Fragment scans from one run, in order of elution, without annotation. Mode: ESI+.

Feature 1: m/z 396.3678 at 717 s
mz:
158.964, 226.953, 227.961, 284.290, 327.174, 357.068, 357.151, 358.148, 380.256, 394.217
Intensity:
775, 1000, 343, 260, 245, 235, 250, 265, 230, 505

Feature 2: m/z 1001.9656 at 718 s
mz:
125.098, 158.968, 226.955, 430.916, 456.835, 494.565, 495.574, 496.563, 566.891, 702.869
Intensity:
91, 118, 312, 108, 122, 1000, 495, 132, 124, 115

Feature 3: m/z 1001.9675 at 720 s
mz:
226.950, 282.960, 362.923, 430.914, 494.565, 495.567, 496.571, 702.861, 838.851, 867.884
Intensity:
219, 70, 90, 71, 1000, 489, 113, 105, 94, 71

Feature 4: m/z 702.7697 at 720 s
mz:
158.966, 226.952, 362.926, 430.913, 494.572, 498.899, 566.890, 637.511, 698.982, 699.489
Intensity:
289, 1000, 277, 785, 139, 218, 141, 193, 277, 270

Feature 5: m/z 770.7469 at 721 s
mz:
158.965, 226.952, 263.124, 325.217, 362.924, 430.914, 498.904, 566.892, 567.890, 634.890
Intensity:
268, 1000, 87, 101, 213, 326, 356, 292, 139, 216

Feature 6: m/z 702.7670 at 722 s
mz:
158.964, 226.953, 362.921, 430.914, 431.921, 498.902, 566.888, 574.485, 699.479, 700.746
Intensity:
391, 586, 269, 1000, 122, 140, 197, 102, 152, 132

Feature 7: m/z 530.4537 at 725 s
mz:
158.965, 226.952, 319.106, 362.923, 393.957, 459.488, 495.345, 528.467, 528.551, 530.454
Intensity:
256, 1000, 93, 256, 103, 105, 153, 91, 262, 107

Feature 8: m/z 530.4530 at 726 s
mz:
121.104, 158.966, 226.950, 257.074, 411.356, 463.355, 482.270, 489.481, 527.562, 528.543
Intensity:
123, 274, 1000, 113, 113, 111, 132, 115, 137, 264

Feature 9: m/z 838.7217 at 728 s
mz:
158.965, 226.951, 294.942, 362.924, 430.912, 498.899, 566.891, 634.871, 702.864, 706.638
Intensity:
277, 1000, 149, 344, 309, 141, 626, 226, 277, 147

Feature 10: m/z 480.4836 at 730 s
mz:
158.967, 242.290, 252.987, 254.289, 255.290, 256.305, 338.401, 345.073, 384.290, 438.468
Intensity:
957, 872, 957, 1000, 787, 936, 936, 1000, 957, 808

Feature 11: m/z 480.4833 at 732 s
mz:
102.973, 129.983, 209.043, 226.956, 237.906, 413.197, 435.390, 438.467, 478.525, 478.771
Intensity:
623, 571, 584, 857, 611, 571, 663, 1000, 974, 623

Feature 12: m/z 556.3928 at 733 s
mz:
352.893, 508.545, 509.548, 535.537, 553.384, 553.460, 553.879, 554.377, 554.467, 554.873
Intensity:
358, 1000, 387, 244, 660, 476, 372, 292, 283, 418

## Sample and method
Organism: Cyanobacteria
Acquired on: maXis
Preparation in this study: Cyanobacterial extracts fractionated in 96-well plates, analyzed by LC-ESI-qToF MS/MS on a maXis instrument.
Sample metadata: method: LC-ESI-qToF MS/MS, maXis
Study: Cyanobacteria
